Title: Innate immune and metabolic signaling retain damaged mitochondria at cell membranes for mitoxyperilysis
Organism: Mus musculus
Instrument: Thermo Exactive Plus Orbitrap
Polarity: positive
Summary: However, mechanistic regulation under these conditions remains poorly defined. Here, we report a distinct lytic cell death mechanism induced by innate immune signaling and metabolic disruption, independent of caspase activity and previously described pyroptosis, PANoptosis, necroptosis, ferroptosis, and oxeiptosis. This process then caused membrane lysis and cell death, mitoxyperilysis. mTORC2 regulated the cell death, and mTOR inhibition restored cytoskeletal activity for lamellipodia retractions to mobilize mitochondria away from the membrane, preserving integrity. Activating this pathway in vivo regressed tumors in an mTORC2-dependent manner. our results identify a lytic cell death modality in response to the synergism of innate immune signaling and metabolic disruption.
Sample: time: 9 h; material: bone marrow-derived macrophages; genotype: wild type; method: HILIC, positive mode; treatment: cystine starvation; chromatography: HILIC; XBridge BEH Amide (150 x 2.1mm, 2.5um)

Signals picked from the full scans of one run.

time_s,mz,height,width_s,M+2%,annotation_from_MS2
117,163.098,9.2e6,9,-,C8H11N4+
117,60.045,7.1e6,9,-,
117,100.063,6.9e6,9,-,
117,149.082,6.4e6,9,-,
117,67.029,5.2e6,9,-,
117,72.068,5.0e6,9,-,
117,140.082,4.4e6,9,-,
117,139.074,3.9e6,9,-,
145,100.063,4.9e6,19,-,
145,72.068,3.6e6,19,-,
163,85.040,2.4e7,28,-,
163,100.063,5.0e6,28,-,
163,272.266,3.6e6,42,-,
163,72.068,3.5e6,28,-,
179,297.278,5.4e6,42,-,
182,124.087,2.0e8,30,-,
182,123.079,1.3e8,30,2,
182,82.052,9.2e7,30,5,
182,81.045,3.4e7,30,2,
182,98.071,9.3e6,30,-,C4H8N3+
182,99.055,8.2e6,30,3,
182,83.060,7.7e6,32,-,C4H7N2+
182,167.093,7.5e6,12,-,
182,149.082,5.7e6,12,-,
182,67.029,4.9e6,9,-,
189,309.111,1.7e8,14,2,C19H17O4+
189,354.169,1.4e7,14,2,C21H24NO4+
189,163.039,9.3e6,14,-,
189,382.200,9.0e6,16,3,
212,610.182,6.3e7,12,34,
212,684.200,9.5e6,9,33,
212,638.213,4.5e6,12,33,
214,663.452,2.0e7,9,11,
214,708.509,1.2e7,9,12,
214,536.165,9.6e6,9,23,
214,736.540,6.1e6,12,14,
214,680.477,4.6e6,9,-,
219,149.082,3.7e6,21,-,
221,85.039,2.9e7,26,-,
221,100.063,5.9e6,35,-,
221,84.055,4.2e6,12,-,
221,72.068,3.9e6,26,-,
221,83.056,3.7e6,33,-,
228,338.216,4.5e6,9,-,
228,324.201,3.6e6,7,-,
230,430.242,8.3e7,9,3,C21H36NO8+
230,323.127,7.4e6,7,-,Pyranocoumarin; C20H18O4 [M+H]+
230,312.325,6.5e6,14,-,
233,308.206,7.6e6,9,-,C14H30NO6+
233,101.060,5.3e6,19,-,
233,159.065,4.0e6,9,-,C7H11O4+
233,336.237,3.5e6,9,-,
235,298.309,7.6e6,9,-,C19H40NO+
235,294.190,5.0e6,12,-,C13H28NO6+
235,326.340,4.2e6,9,-,C21H44NO+
240,251.127,3.9e6,9,-,C14H19O4+
242,203.139,2.0e7,7,-,C9H19N2O3+
242,368.263,1.2e7,9,-,C17H38NO7+
242,351.237,4.4e6,9,-,C17H35O7+
242,396.294,3.8e6,9,-,C19H42NO7+
244,293.195,5.4e7,9,-,C14H29O6+
244,338.253,2.0e7,9,-,C16H36NO6+
244,310.221,1.6e7,9,-,C14H32NO6+
244,354.247,4.5e6,14,-,C16H36NO7+
247,101.060,1.6e7,9,-,
247,393.285,8.0e6,9,-,
247,421.316,6.6e6,9,-,
247,449.347,4.3e6,9,-,
247,376.258,4.1e6,9,-,
249,235.153,1.4e7,9,32,C11H23O5+
249,221.138,1.0e7,11,6,
249,280.211,7.2e6,9,-,
249,87.044,5.3e6,16,-,
251,279.179,2.2e7,16,1,C13H27O6+
254,324.237,1.4e7,14,-,C15H34NO6+
254,265.164,7.6e6,19,-,C12H25O6+
254,296.206,7.4e6,16,-,C13H30NO6+
256,172.133,3.6e7,9,-,C9H17NO2 [M+H]+
256,74.060,3.8e6,12,-,
258,266.195,5.3e6,19,-,C12H28NO5+
261,249.169,1.8e7,9,2,C12H25O5+
261,294.226,1.4e7,9,-,
261,231.158,7.7e6,9,-,C12H23O4+
261,154.122,5.9e6,9,-,C9H16NO+
261,207.122,4.0e6,12,-,
263,109.101,8.9e6,9,-,
265,115.075,5.6e6,19,-,
267,191.127,1.7e7,9,-,C9H19O4+
267,236.185,8.1e6,9,-,
274,280.211,7.8e6,9,-,C13H30NO5+
274,235.153,7.6e6,9,-,C11H23O5+
274,217.143,4.2e6,9,-,C11H21O4+
277,221.105,1.0e7,9,34,
277,185.128,1.0e7,9,-,
277,440.409,7.3e6,9,-,C27H54NO3+
277,127.086,5.1e6,9,-,
277,468.440,4.4e6,9,-,
279,123.079,1.3e8,25,-,
279,82.052,9.4e7,25,6,
279,149.082,6.2e6,16,-,
279,67.029,5.6e6,16,-,
279,483.646,4.0e6,9,-,
284,415.210,8.7e7,11,3,
284,309.226,6.1e7,9,1,C15H33O6+
284,460.268,4.3e7,9,4,C26H38NO6+
284,432.237,4.2e7,9,4,
284,354.284,1.4e7,9,-,C17H40NO6+
284,488.300,1.3e7,9,5,
284,119.085,8.7e6,11,-,
284,326.253,7.8e6,9,-,
284,117.091,6.7e6,14,-,
284,441.787,5.7e6,9,-,
284,175.133,5.3e6,14,-,C9H19O3+
284,281.137,4.8e6,21,-,C15H21O5+
284,846.438,4.3e6,9,15,
286,251.185,1.1e8,14,1,
286,296.242,1.9e7,14,1,
286,273.166,4.2e6,14,-,
288,300.198,2.3e7,9,-,
288,599.389,1.1e7,9,6,
288,201.123,5.1e6,9,-,
288,274.212,4.6e6,9,-,
288,246.181,4.2e6,9,-,
288,358.258,3.5e6,9,-,
290,100.063,5.5e6,21,-,
295,316.211,3.0e8,9,-,
295,199.144,5.4e6,9,-,C10H19N2O2+
297,122.096,2.0e7,9,-,
297,300.198,1.8e7,9,-,
297,599.389,6.7e6,9,-,
297,244.190,5.1e6,9,-,C13H26NO3+
300,146.117,8.9e6,7,-,
302,352.232,5.9e6,9,-,
304,295.211,5.2e7,9,1,C14H31O6+
304,111.117,2.1e7,9,-,C8H15+
304,340.268,1.3e7,9,-,
304,312.237,7.3e6,9,-,
304,69.070,6.2e6,9,-,
304,161.117,5.6e6,14,-,
307,124.087,2.4e8,11,-,
307,123.079,1.7e8,11,1,
307,82.052,1.2e8,9,7,
307,237.169,9.4e7,14,1,C11H25O5+
307,81.045,3.7e7,9,-,
307,85.039,3.0e7,9,-,
307,271.262,2.1e7,14,-,C17H35O2+
307,163.098,9.0e6,9,-,
307,98.071,8.9e6,9,-,C4H8N3+
307,99.055,8.4e6,9,-,
307,167.092,7.9e6,9,-,
307,149.082,7.3e6,9,-,
307,60.045,6.5e6,13,-,
307,67.029,6.0e6,9,-,
307,83.060,5.2e6,9,-,
307,139.074,4.9e6,9,-,
307,140.082,4.6e6,9,-,
309,187.144,1.4e8,9,-,C9H19N2O2+
309,193.143,1.1e8,7,-,
309,238.201,3.3e7,7,-,
309,117.091,2.2e7,9,-,C6H13O2+
309,282.227,2.1e7,14,-,
309,210.170,1.0e7,7,-,
309,185.128,5.1e6,9,-,
309,215.125,4.8e6,7,-,
309,175.133,4.5e6,7,-,
311,316.211,9.6e7,11,1,C16H30NO5+
311,281.195,2.4e7,7,-,C13H29O6+
311,88.076,3.4e6,46,-,
313,114.091,1.7e9,7,-,C6H12NO+
313,154.122,7.0e7,9,-,C9H16NO+
313,223.154,4.5e7,7,-,
313,476.263,3.9e7,9,-,C26H38NO7+
313,297.132,3.8e7,9,-,C15H21O6+
313,169.133,2.9e7,9,-,C9H17N2O+
313,179.128,2.8e7,7,-,C8H19O4+
313,431.205,1.9e7,9,-,
313,183.149,1.5e7,7,-,
313,209.138,1.2e7,9,-,
313,133.065,1.1e7,9,-,
313,326.253,1.0e7,7,-,
313,429.190,9.4e6,7,-,
313,103.075,7.3e6,16,-,
313,102.055,7.1e6,11,-,
313,254.195,7.1e6,7,-,
313,118.065,5.9e6,9,-,
313,251.127,5.9e6,7,-,
313,233.117,5.5e6,7,-,
313,410.274,5.1e6,7,-,
313,165.112,5.1e6,7,-,
313,97.065,4.6e6,9,-,
313,255.158,4.1e6,9,-,
313,74.060,3.7e6,9,-,
313,115.075,3.7e6,9,-,
313,121.101,3.6e6,13,-,
313,138.091,3.5e6,9,-,
313,137.096,3.5e6,9,-,
316,195.122,6.4e7,7,-,
316,240.180,2.8e7,7,-,
316,135.080,2.5e7,9,-,
316,299.148,2.5e7,7,-,C15H23O6+
316,165.076,1.8e7,11,-,
316,284.206,1.6e7,7,-,
316,339.288,1.0e7,7,-,
316,260.167,8.7e6,7,-,
316,246.152,7.8e6,7,-,
316,166.086,5.9e6,9,-,
316,145.170,5.8e6,9,-,
316,290.141,5.7e6,7,-,
316,208.190,5.2e6,23,-,
316,133.086,4.6e6,7,-,
316,129.054,4.1e6,9,-,
316,132.102,4.0e6,9,-,
316,272.131,4.0e6,7,-,
316,117.138,4.0e6,20,-,
318,344.206,2.8e7,9,-,C17H30NO6+
318,239.148,2.6e7,7,-,
318,627.533,1.2e7,9,6,
318,344.227,1.1e7,7,-,
318,300.201,9.8e6,13,-,
318,328.232,6.8e6,7,-,
318,625.517,4.6e6,9,-,
318,372.258,3.6e6,7,-,
320,786.597,6.3e6,9,-,PC 36:2; C44H84NO8P [M+H]+
320,388.253,5.6e6,9,-,
322,151.096,1.7e7,12,-,
322,760.582,1.2e7,12,12,PC 34:1; C42H82NO8P [M+H]+
322,758.566,7.4e6,11,-,
325,732.551,1.2e7,14,8,
325,185.115,7.5e6,32,-,
325,124.052,5.2e6,9,-,
325,173.078,4.5e6,12,-,
325,460.268,3.6e6,16,-,C26H38NO6+
327,123.055,6.3e8,14,-,C6H7N2O+
327,144.982,6.5e6,41,-,
339,85.076,4.4e6,39,-,
346,156.138,3.8e8,16,-,
350,83.060,8.0e6,34,-,C4H7N2+
350,60.045,5.3e6,21,-,
350,72.068,4.2e6,21,-,
350,140.082,3.8e6,39,-,
350,101.071,3.7e6,34,-,
350,139.074,3.5e6,21,-,
355,271.262,2.0e7,21,-,C17H35O2+
355,297.278,5.5e6,21,-,
357,167.092,7.6e6,34,-,
359,85.039,3.0e7,21,-,
359,100.063,6.3e6,21,-,
368,123.079,1.2e8,14,2,
368,82.052,8.3e7,14,9,
368,81.045,3.2e7,14,2,
368,99.055,7.4e6,14,-,C4H7N2O+
368,98.071,7.3e6,14,-,C4H8N3+
368,149.082,6.6e6,9,-,
368,67.029,5.3e6,14,-,
371,124.087,1.7e8,16,-,
371,85.039,3.2e7,11,-,
371,100.063,6.8e6,9,-,
371,72.068,4.7e6,9,-,
389,60.045,4.8e6,34,-,
394,187.144,5.9e7,16,-,
403,84.055,4.9e6,18,-,
410,124.087,2.0e8,34,-,
410,163.098,9.7e6,25,-,
410,167.092,9.4e6,18,1,
410,149.082,6.8e6,16,-,
410,67.029,5.8e6,16,-,
412,123.079,1.3e8,32,2,
412,82.052,1.0e8,32,-,
412,85.039,3.6e7,9,-,
412,81.045,3.5e7,18,2,
412,99.055,9.5e6,18,-,C4H7N2O+
412,98.071,9.2e6,21,-,C4H8N3+
412,100.063,6.3e6,9,-,
412,72.068,4.6e6,9,-,
412,139.074,3.5e6,23,-,
428,85.039,2.9e7,12,-,
428,100.063,5.9e6,12,-,
428,72.068,3.7e6,12,-,
431,84.056,4.4e6,14,-,
444,85.039,3.7e7,18,-,
444,100.063,7.1e6,16,-,
444,72.068,4.6e6,18,-,
458,187.144,3.3e7,35,-,
470,167.154,9.5e6,568,-,C10H19N2+
470,126.128,4.5e6,232,-,C8H16N+
472,156.138,1.3e7,37,1,
472,195.122,6.5e6,25,-,
474,124.112,3.8e6,396,-,C8H14N+
479,98.096,8.2e6,265,-,C6H12N+
526,298.096,2.8e7,22,4,5'-methylthioadenosine; C11H15N5O3S [M+H]+
538,124.087,6.2e6,12,-,
555,127.050,4.1e6,17,-,
557,150.055,5.6e6,45,-,
560,160.043,1.8e7,12,4,
560,380.163,1.7e7,12,4,C18H26N3O4S+
560,335.105,1.2e7,12,4,Penicillin G; C16H18N2O4S [M+H]+
560,168.065,8.6e6,48,-,C8H10NO3+
560,176.070,8.0e6,12,-,C10H10NO2+
579,281.095,2.2e7,12,-,
579,339.288,4.0e6,12,-,
581,185.115,1.5e7,60,1,
581,187.144,3.6e6,76,-,
584,247.110,4.7e6,10,-,C10H19N2O3S+
586,144.982,3.4e6,60,44,
596,760.581,5.5e6,12,12,PC 34:1; C42H82NO8P [M+H]+
598,732.551,4.1e6,12,-,
610,705.588,4.0e6,10,10,SM 34:0;O2; C39H81N2O6P [M+H]+
612,152.070,6.3e6,52,-,C8H10NO2+
612,80.948,4.6e6,53,-,
615,170.081,3.8e7,50,1,C8H11NO3 [M+H]+
617,731.603,3.9e6,12,10,SM 36:1;O2; C41H83N2O6P [M+H]+
622,703.572,1.5e8,12,10,
622,725.554,1.1e7,12,8,
622,184.073,5.3e6,12,-,
622,701.556,4.9e6,10,-,
624,426.357,1.2e7,9,-,
624,689.556,6.0e6,9,10,
627,675.540,1.1e7,9,9,SM 32:1;O2; C37H75N2O6P [M+H]+
631,400.341,2.4e7,9,3,C23H46NO4+
638,332.330,5.8e6,28,3,C23H42N+
641,813.681,3.7e6,28,12,SM 42:2;O2; C47H93N2O6P [M+H]+
643,372.310,4.3e6,9,-,
646,466.328,6.4e6,12,-,C23H48NO6P [M+H]+
648,480.344,6.3e6,12,-,C24H51NO6P+
650,703.572,1.5e8,12,10,
650,464.312,1.2e7,9,-,C23H47NO6P+
650,627.532,1.2e7,12,-,
650,731.603,4.4e6,14,12,SM 36:1;O2; C41H83N2O6P [M+H]+
653,242.283,5.3e8,16,1,C16H36N+
653,519.537,1.1e7,14,30,
653,184.073,6.1e6,12,-,C5H15NO4P+
653,689.556,4.2e6,12,6,
653,351.349,3.5e6,28,36,
655,675.540,4.7e6,9,-,SM 32:1;O2; C37H75N2O6P [M+H]+
655,400.341,3.6e6,9,-,C23H46NO4+
657,524.370,9.9e7,9,4,LPC 18:0; C26H54NO7P [M+H]+
657,438.297,1.8e7,9,-,LPE O-16:1; C21H44NO6P [M+H]+
657,491.505,1.2e7,18,31,
657,284.330,7.3e6,18,-,
659,522.354,3.6e7,9,-,LPC 18:1; C26H52NO7P [M+H]+
659,603.533,4.2e6,14,-,C39H72O5 [M+H-H2O]+
662,510.354,6.4e6,9,-,
664,214.252,5.5e8,16,1,
664,228.268,1.2e8,16,1,C15H34N+
664,463.474,2.4e7,11,31,
664,323.318,4.8e6,14,34,
666,496.339,1.2e8,9,4,LPC 16:0; C24H50NO7P [M+H]+
666,508.375,1.2e7,9,-,
666,518.321,4.3e6,9,-,LPC 16:0; C24H50NO7P [M+Na]+
669,482.323,1.4e7,9,3,
671,482.359,1.9e7,7,-,
671,494.323,8.7e6,12,-,
671,790.556,5.0e6,79,-,
671,480.307,4.0e6,9,-,
673,200.237,6.4e7,14,1,C13H30N+
676,167.092,1.5e7,23,-,
678,468.307,8.0e6,9,-,LPC 14:0; C22H46NO7P [M+H]+
678,464.312,4.0e6,9,-,C23H47NO6P+
680,524.370,2.2e7,9,5,LPC 18:0; C26H54NO7P [M+H]+
683,522.354,9.1e6,10,-,
683,438.297,6.2e6,10,-,LPE O-16:1; C21H44NO6P [M+H]+
687,496.339,3.4e7,9,4,LPC 16:0; C24H50NO7P [M+H]+
690,300.289,2.4e7,14,2,
690,252.108,1.8e7,26,-,Deoxyadenosine; C10H13N5O3 [M+H]+
690,282.278,1.3e7,14,-,
690,286.309,6.2e6,12,-,
692,482.359,5.6e6,10,-,C24H53NO6P+
692,482.323,4.9e6,10,-,
692,339.288,3.5e6,12,-,C21H39O3+
699,130.159,1.6e7,12,-,
704,192.174,1.1e8,12,1,
704,272.185,2.8e7,12,-,C14H26NO4+
704,302.304,3.5e6,23,-,
706,583.322,6.4e6,12,-,
706,143.118,3.8e6,87,-,C7H15N2O+
711,313.153,4.6e6,21,-,C18H20N2O3 [M+H]+
711,180.159,4.5e6,406,-,
713,113.034,1.4e7,21,2,
713,164.136,8.0e6,408,-,
716,137.046,3.4e8,21,-,
716,182.103,9.4e6,21,-,
718,89.060,1.0e7,418,-,
718,138.043,4.6e6,21,-,
721,248.221,2.2e7,9,-,C13H30NO3+
723,404.141,2.2e7,12,-,
723,107.070,1.8e7,411,-,C4H11O3+
723,150.128,4.6e6,457,-,C10H16N+
725,159.027,2.5e7,9,-,
727,266.088,9.1e6,23,-,
730,285.216,5.5e6,12,-,
732,279.169,1.5e7,47,-,
732,170.128,5.4e6,37,-,C8H16N3O+
732,193.170,4.3e6,332,-,C12H21N2+
737,268.103,1.8e9,23,1,C10H13N5O4 [M+H]+
737,136.062,1.1e8,23,-,
737,290.085,4.3e7,12,-,
737,160.133,1.6e7,9,-,
737,284.098,8.5e6,23,-,C10H14N5O5+
737,137.065,6.4e6,23,-,
739,114.066,4.8e7,23,-,
